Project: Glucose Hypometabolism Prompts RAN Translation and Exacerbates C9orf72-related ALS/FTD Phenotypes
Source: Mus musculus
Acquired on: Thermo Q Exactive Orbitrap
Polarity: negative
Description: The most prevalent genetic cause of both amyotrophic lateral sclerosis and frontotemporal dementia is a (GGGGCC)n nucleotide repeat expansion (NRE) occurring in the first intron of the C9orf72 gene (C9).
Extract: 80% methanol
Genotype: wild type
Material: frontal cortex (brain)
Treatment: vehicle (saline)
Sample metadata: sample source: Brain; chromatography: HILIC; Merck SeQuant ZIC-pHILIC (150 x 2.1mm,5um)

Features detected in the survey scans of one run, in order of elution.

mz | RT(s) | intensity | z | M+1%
292.946 | 596 | 2.7e4 | - | -
109.029 | 596 | 2.7e4 | - | -
237.950 | 596 | 2.6e4 | - | -
232.979 | 597 | 3.1e5 | - | -
122.025 | 597 | 1.8e5 | - | -
437.069 | 597 | 1.7e5 | 1 | 14
383.046 | 597 | 1.4e5 | - | -
161.009 | 597 | 1.4e5 | - | -
419.008 | 597 | 1.3e5 | - | -
137.986 | 597 | 1.2e5 | - | -
232.924 | 597 | 8.9e4 | - | -
496.985 | 597 | 8.4e4 | - | -
154.018 | 597 | 8.4e4 | - | -
281.977 | 597 | 7.5e4 | - | -
320.092 | 597 | 6.5e4 | - | -
327.047 | 597 | 5.6e4 | - | -
376.136 | 597 | 5.4e4 | - | -
223.020 | 597 | 5.0e4 | - | -
238.007 | 597 | 4.9e4 | - | -
158.046 | 597 | 4.6e4 | - | -
116.928 | 597 | 3.6e4 | - | -
233.978 | 597 | 2.9e4 | - | -
336.898 | 597 | 2.9e4 | - | -
243.062 | 597 | 2.9e4 | - | -
195.905 | 597 | 2.5e4 | - | -
256.991 | 597 | 2.4e4 | - | -
116.972 | 597 | 2.4e4 | - | -
310.902 | 597 | 2.2e4 | - | -
208.934 | 598 | 2.7e5 | - | -
108.012 | 598 | 2.1e5 | - | -
99.006 | 598 | 2.1e5 | - | -
194.905 | 598 | 1.7e5 | - | -
210.931 | 598 | 1.1e5 | - | -
173.957 | 598 | 1.1e5 | - | -
182.996 | 598 | 9.1e4 | - | -
174.954 | 598 | 8.8e4 | - | -
401.057 | 598 | 8.5e4 | - | -
381.031 | 598 | 7.9e4 | - | -
390.981 | 598 | 6.7e4 | - | -
364.984 | 598 | 6.7e4 | - | -
125.899 | 598 | 6.4e4 | - | -
300.039 | 598 | 5.5e4 | - | -
89.046 | 598 | 5.5e4 | - | -
442.961 | 598 | 5.4e4 | - | -
365.036 | 598 | 5.0e4 | - | -
167.013 | 598 | 4.9e4 | - | -
272.883 | 598 | 4.5e4 | - | -
382.995 | 598 | 3.8e4 | - | -
108.045 | 598 | 3.6e4 | - | -
88.988 | 598 | 3.4e4 | - | -
209.934 | 598 | 3.1e4 | - | -
362.969 | 598 | 3.1e4 | - | -
435.054 | 598 | 2.9e4 | - | -
258.920 | 598 | 2.3e4 | - | -
216.087 | 600 | 8.9e4 | - | -
132.868 | 600 | 4.7e4 | - | -
149.944 | 600 | 3.2e4 | - | -
325.125 | 601 | 3.4e5 | 1 | 9
96.969 | 601 | 2.0e5 | - | -
397.004 | 601 | 6.4e4 | - | -
94.030 | 601 | 4.9e4 | - | -
226.039 | 601 | 3.1e4 | - | -
265.020 | 601 | 3.1e4 | - | -
158.910 | 601 | 2.6e4 | - | -
366.138 | 601 | 2.2e4 | - | -
375.949 | 602 | 2.0e5 | - | -
460.109 | 602 | 1.1e5 | - | -
345.023 | 602 | 4.7e4 | - | -
300.131 | 602 | 4.6e4 | - | -
179.014 | 602 | 4.4e4 | - | -
357.067 | 602 | 3.5e4 | - | -
100.040 | 602 | 2.9e4 | - | -
401.130 | 602 | 2.8e4 | - | -
119.001 | 602 | 2.5e4 | - | -
138.056 | 602 | 2.4e4 | - | -
439.055 | 603 | 1.2e5 | - | -
298.971 | 603 | 1.2e5 | - | -
245.114 | 603 | 1.1e5 | - | -
152.996 | 603 | 1.1e5 | - | -
299.969 | 603 | 1.1e5 | - | -
336.105 | 603 | 1.1e5 | - | -
418.000 | 603 | 9.7e4 | - | -
174.088 | 603 | 8.4e4 | - | -
372.970 | 603 | 8.2e4 | - | -
304.070 | 603 | 6.5e4 | - | -
218.078 | 603 | 5.7e4 | - | -
280.103 | 603 | 5.2e4 | - | -
243.038 | 603 | 5.2e4 | - | -
202.072 | 603 | 4.9e4 | - | -
308.032 | 603 | 4.8e4 | - | -
99.020 | 603 | 4.4e4 | - | -
215.056 | 603 | 3.9e4 | - | -
301.032 | 603 | 3.7e4 | - | -
190.072 | 603 | 3.7e4 | - | -
346.991 | 603 | 3.6e4 | - | -
182.032 | 603 | 3.1e4 | - | -
169.061 | 603 | 2.4e4 | - | -
79.957 | 604 | 1.7e5 | - | -
365.135 | 604 | 1.2e5 | - | -
272.999 | 604 | 8.3e4 | - | -
191.056 | 604 | 8.1e4 | - | -
279.076 | 604 | 7.1e4 | - | -
188.056 | 604 | 5.9e4 | - | -
306.076 | 604 | 5.9e4 | - | -
157.006 | 604 | 5.2e4 | - | -
269.014 | 604 | 4.9e4 | - | -
163.040 | 604 | 4.4e4 | - | -
313.004 | 604 | 4.3e4 | - | -
490.150 | 604 | 3.5e4 | - | -
188.104 | 604 | 3.2e4 | - | -
114.936 | 606 | 1.7e5 | - | -
521.032 | 606 | 1.6e5 | - | -
401.945 | 606 | 9.8e4 | - | -
257.078 | 606 | 5.9e4 | - | -
523.029 | 606 | 4.5e4 | - | -
241.049 | 606 | 3.6e4 | - | -
139.999 | 606 | 3.6e4 | - | -
124.000 | 607 | 3.5e5 | - | -
161.056 | 607 | 8.5e4 | - | -
144.822 | 607 | 7.5e4 | - | -
646.048 | 607 | 6.8e4 | - | -
141.030 | 607 | 6.0e4 | - | -
83.025 | 607 | 5.2e4 | - | -
140.046 | 607 | 3.7e4 | - | -
109.041 | 608 | 3.3e5 | - | -
125.035 | 608 | 2.7e5 | - | -
211.001 | 608 | 2.3e5 | - | -
123.999 | 608 | 2.2e5 | - | -
101.072 | 608 | 9.6e4 | - | -
118.918 | 608 | 7.4e4 | - | -
300.019 | 608 | 5.6e4 | - | -
193.023 | 608 | 5.5e4 | - | -
156.998 | 609 | 1.3e5 | - | -
125.900 | 609 | 1.1e5 | - | -
116.934 | 609 | 9.0e4 | - | -
307.067 | 609 | 8.3e4 | - | -
181.038 | 609 | 8.3e4 | - | -
121.039 | 609 | 7.2e4 | - | -
808.118 | 609 | 6.1e4 | - | -
112.015 | 609 | 5.5e4 | - | -
205.071 | 610 | 2.9e5 | - | -
123.991 | 610 | 1.6e5 | - | -
103.003 | 610 | 8.7e4 | - | -
145.302 | 610 | 7.8e4 | - | -
144.823 | 610 | 7.8e4 | - | -
293.997 | 610 | 7.7e4 | - | -
129.032 | 610 | 5.0e4 | - | -
874.594 | 610 | 4.1e4 | - | -
97.040 | 610 | 3.0e4 | - | -
403.555 | 611 | 2.6e5 | 2 | 39
84.045 | 611 | 2.5e5 | - | -
999.108 | 611 | 1.1e5 | - | -
145.079 | 611 | 1.1e5 | - | -
936.602 | 611 | 1.0e5 | - | -
125.998 | 611 | 8.1e4 | - | -
239.140 | 611 | 6.7e4 | - | -
147.020 | 611 | 6.6e4 | - | -
172.992 | 611 | 3.6e4 | - | -
103.053 | 611 | 3.5e4 | - | -
375.107 | 611 | 2.5e4 | - | -
163.024 | 613 | 3.1e5 | - | -
294.993 | 613 | 2.8e5 | - | -
145.017 | 613 | 1.6e5 | - | -
396.018 | 613 | 7.2e4 | - | -
288.120 | 613 | 6.8e4 | - | -
253.013 | 613 | 5.9e4 | - | -
382.074 | 613 | 3.3e4 | - | -
93.972 | 613 | 2.3e4 | - | -
106.981 | 614 | 8.6e4 | - | -
286.977 | 614 | 8.1e4 | - | -
128.002 | 614 | 6.5e4 | - | -
171.139 | 614 | 6.1e4 | - | -
125.965 | 614 | 4.0e4 | - | -
123.818 | 615 | 2.1e5 | - | -
812.586 | 615 | 1.0e5 | - | -
140.035 | 615 | 8.9e4 | - | -
771.062 | 615 | 8.0e4 | - | -
128.007 | 615 | 6.7e4 | - | -
157.006 | 615 | 6.5e4 | - | -
163.040 | 615 | 5.5e4 | - | -
281.996 | 615 | 3.2e4 | - | -
250.020 | 616 | 1.8e5 | - | -
123.997 | 616 | 1.6e5 | - | -
290.088 | 616 | 9.0e4 | - | -
249.125 | 616 | 8.8e4 | - | -
558.127 | 616 | 7.4e4 | - | -
811.586 | 616 | 6.9e4 | - | -
376.032 | 616 | 2.8e4 | - | -
346.990 | 616 | 2.8e4 | - | -
415.102 | 617 | 2.9e5 | 1 | 14
124.019 | 617 | 1.5e5 | - | -
335.095 | 617 | 5.8e4 | - | -
89.046 | 617 | 4.4e4 | - | -
697.094 | 618 | 1.4e5 | - | -
123.020 | 618 | 1.3e5 | - | -
141.019 | 618 | 6.1e4 | - | -
334.044 | 618 | 5.5e4 | - | -
171.020 | 618 | 5.1e4 | - | -
412.072 | 618 | 4.7e4 | - | -
119.025 | 618 | 3.9e4 | - | -
167.035 | 618 | 3.8e4 | - | -
683.142 | 618 | 3.5e4 | - | -
364.092 | 620 | 9.4e4 | - | -
173.082 | 620 | 8.2e4 | - | -
168.043 | 620 | 6.4e4 | - | -
202.035 | 620 | 5.9e4 | - | -
221.984 | 620 | 5.4e4 | - | -
124.045 | 621 | 3.0e5 | - | -
164.000 | 621 | 7.3e4 | - | -
305.081 | 621 | 6.3e4 | - | -
896.077 | 621 | 3.5e4 | - | -
109.029 | 621 | 2.9e4 | - | -
199.170 | 621 | 2.8e4 | - | -
136.991 | 622 | 1.3e5 | - | -
490.049 | 622 | 5.2e4 | - | -
128.046 | 622 | 3.8e4 | - | -
401.946 | 622 | 3.4e4 | - | -
388.085 | 622 | 3.2e4 | - | -
185.045 | 622 | 2.5e4 | - | -
115.003 | 623 | 2.8e5 | - | -
314.018 | 623 | 2.5e5 | - | -
263.070 | 623 | 1.3e5 | - | -
157.050 | 623 | 8.8e4 | - | -
254.033 | 623 | 8.4e4 | - | -
264.108 | 623 | 7.6e4 | - | -
187.061 | 623 | 7.6e4 | - | -
166.029 | 623 | 6.3e4 | - | -
500.125 | 623 | 6.1e4 | - | -
166.051 | 623 | 5.2e4 | - | -
199.001 | 623 | 4.5e4 | - | -
158.910 | 623 | 4.0e4 | - | -
151.026 | 623 | 3.5e4 | - | -
308.117 | 623 | 3.0e4 | - | -
316.015 | 623 | 2.9e4 | - | -
128.072 | 623 | 2.7e4 | - | -
391.020 | 623 | 2.3e4 | - | -
156.001 | 624 | 1.8e5 | - | -
315.050 | 624 | 1.2e5 | - | -
125.900 | 624 | 8.5e4 | - | -
89.021 | 624 | 6.3e4 | - | -
912.130 | 624 | 5.1e4 | - | -
150.002 | 624 | 3.9e4 | - | -
215.056 | 624 | 3.7e4 | - | -
149.944 | 624 | 3.3e4 | - | -
126.056 | 624 | 3.2e4 | - | -
127.997 | 624 | 2.5e4 | - | -
263.041 | 624 | 2.3e4 | - | -
787.116 | 626 | 2.0e5 | 1 | 29
170.046 | 626 | 5.7e4 | - | -
179.035 | 626 | 4.3e4 | - | -
281.099 | 626 | 4.2e4 | - | -
128.039 | 626 | 3.7e4 | - | -
229.071 | 626 | 3.3e4 | - | -
281.015 | 626 | 3.3e4 | - | -
202.072 | 626 | 3.1e4 | - | -
418.000 | 626 | 3.0e4 | - | -
301.033 | 626 | 2.9e4 | - | -
124.991 | 626 | 2.7e4 | - | -
540.053 | 627 | 3.1e5 | 1 | 18
346.092 | 627 | 2.6e5 | - | -
432.129 | 627 | 1.3e5 | - | -
133.014 | 627 | 7.5e4 | - | -
378.097 | 627 | 6.2e4 | - | -
95.025 | 627 | 5.3e4 | - | -
73.570 | 627 | 5.1e4 | - | -
140.986 | 627 | 4.6e4 | - | -
248.041 | 627 | 4.1e4 | - | -
122.976 | 627 | 4.1e4 | - | -
165.067 | 627 | 3.8e4 | - | -
196.028 | 627 | 3.6e4 | - | -
431.090 | 627 | 3.5e4 | - | -
336.105 | 627 | 3.3e4 | - | -
809.097 | 627 | 2.9e4 | - | -
157.062 | 627 | 2.8e4 | - | -
128.031 | 627 | 2.7e4 | - | -
279.076 | 627 | 2.6e4 | - | -
73.569 | 627 | 2.6e4 | - | -
248.059 | 627 | 2.5e4 | - | -
321.082 | 627 | 2.2e4 | - | -
180.066 | 627 | 2.0e4 | - | -
113.036 | 628 | 2.9e5 | - | -
466.123 | 628 | 2.6e5 | 1 | 17
298.971 | 628 | 1.9e5 | 1 | 15
323.073 | 628 | 1.7e5 | - | -
305.062 | 628 | 1.2e5 | - | -
143.046 | 628 | 7.1e4 | - | -
116.046 | 628 | 6.2e4 | - | -
189.077 | 628 | 4.8e4 | - | -
589.092 | 628 | 3.6e4 | - | -
119.039 | 628 | 3.1e4 | - | -
132.043 | 628 | 2.4e4 | - | -
299.969 | 629 | 2.0e5 | - | -
305.011 | 629 | 1.2e5 | - | -
88.988 | 629 | 6.3e4 | - | -
376.101 | 629 | 5.1e4 | - | -
174.992 | 629 | 4.5e4 | - | -
127.897 | 629 | 4.1e4 | - | -
161.056 | 629 | 4.1e4 | - | -
139.051 | 629 | 2.9e4 | - | -
744.104 | 629 | 2.8e4 | - | -
257.006 | 629 | 2.6e4 | - | -
134.025 | 629 | 2.6e4 | - | -
143.021 | 629 | 2.6e4 | - | -
321.046 | 629 | 2.1e4 | - | -
155.009 | 629 | 2.1e4 | - | -
339.063 | 631 | 3.4e5 | - | -
235.953 | 631 | 3.0e5 | - | -
375.949 | 631 | 2.5e5 | 1 | 16
256.049 | 631 | 1.8e5 | - | -
110.976 | 631 | 1.7e5 | - | -
319.026 | 631 | 1.7e5 | - | -
253.031 | 631 | 1.0e5 | - | -
184.061 | 631 | 9.9e4 | - | -
140.071 | 631 | 9.6e4 | - | -
313.931 | 631 | 6.3e4 | - | -
327.019 | 631 | 5.6e4 | - | -
130.014 | 631 | 5.0e4 | - | -
154.947 | 631 | 4.8e4 | - | -
207.029 | 631 | 4.5e4 | - | -
404.996 | 631 | 4.4e4 | - | -
80.965 | 631 | 4.3e4 | - | -
242.034 | 631 | 4.3e4 | - | -
284.941 | 631 | 4.2e4 | - | -
201.077 | 631 | 4.1e4 | - | -
417.125 | 631 | 3.9e4 | - | -
226.096 | 631 | 3.5e4 | - | -
404.104 | 631 | 3.5e4 | - | -
286.104 | 631 | 3.3e4 | - | -
191.010 | 631 | 3.0e4 | - | -
236.953 | 631 | 2.9e4 | - | -
453.927 | 631 | 2.9e4 | - | -
161.035 | 631 | 2.8e4 | - | -
361.007 | 631 | 2.7e4 | - | -
429.151 | 631 | 2.7e4 | - | -
133.051 | 631 | 2.7e4 | - | -
217.071 | 631 | 2.2e4 | - | -
119.069 | 631 | 2.1e4 | - | -
231.098 | 632 | 2.0e5 | - | -
194.906 | 632 | 1.1e5 | - | -
303.002 | 632 | 6.7e4 | - | -
365.035 | 632 | 6.1e4 | - | -
234.033 | 632 | 6.1e4 | - | -
173.957 | 632 | 6.0e4 | - | -
174.954 | 632 | 5.2e4 | - | -
176.056 | 632 | 5.2e4 | - | -
218.030 | 632 | 5.1e4 | - | -
347.025 | 632 | 4.1e4 | - | -
376.005 | 632 | 3.4e4 | - | -
371.082 | 632 | 3.0e4 | - | -
257.175 | 632 | 2.9e4 | - | -
318.022 | 632 | 2.8e4 | - | -
135.050 | 632 | 2.8e4 | - | -
213.026 | 632 | 2.7e4 | - | -
152.071 | 632 | 2.7e4 | - | -
172.061 | 632 | 2.6e4 | - | -
329.124 | 632 | 2.1e4 | - | -
99.006 | 633 | 2.2e5 | - | -
429.104 | 633 | 1.7e5 | - | -
440.155 | 633 | 1.7e5 | - | -
232.979 | 633 | 1.7e5 | - | -
377.001 | 633 | 1.1e5 | - | -
125.900 | 633 | 9.4e4 | - | -
465.990 | 633 | 7.4e4 | - | -
147.946 | 633 | 6.5e4 | - | -
166.054 | 633 | 4.5e4 | - | -
265.020 | 633 | 3.9e4 | - | -
877.157 | 633 | 3.7e4 | - | -
405.091 | 633 | 3.6e4 | - | -
117.075 | 633 | 3.0e4 | - | -
115.015 | 633 | 2.6e4 | - | -
169.062 | 633 | 2.3e4 | - | -
108.020 | 633 | 2.3e4 | - | -
125.043 | 633 | 2.2e4 | - | -
214.832 | 633 | 2.2e4 | - | -
361.045 | 634 | 1.5e5 | - | -
296.051 | 634 | 1.4e5 | - | -
387.078 | 634 | 1.2e5 | - | -
321.130 | 634 | 1.2e5 | - | -
388.065 | 634 | 9.9e4 | - | -
404.059 | 634 | 7.7e4 | - | -
395.012 | 634 | 5.5e4 | - | -
256.019 | 634 | 4.4e4 | - | -
320.062 | 634 | 4.1e4 | - | -
283.030 | 634 | 3.7e4 | - | -
215.046 | 634 | 3.6e4 | - | -
256.991 | 634 | 3.6e4 | - | -
87.020 | 634 | 3.3e4 | - | -
556.164 | 635 | 1.5e5 | 1 | 16
295.078 | 635 | 1.1e5 | 1 | 25
451.086 | 635 | 7.3e4 | - | -
369.016 | 635 | 7.0e4 | - | -
357.067 | 635 | 5.9e4 | - | -
104.038 | 635 | 5.3e4 | - | -
211.001 | 635 | 3.9e4 | - | -
170.082 | 635 | 2.1e4 | - | -
341.108 | 637 | 1.2e5 | - | -
278.999 | 637 | 7.9e4 | - | -
442.962 | 637 | 5.9e4 | - | -
279.997 | 637 | 5.0e4 | - | -
190.051 | 637 | 4.4e4 | - | -
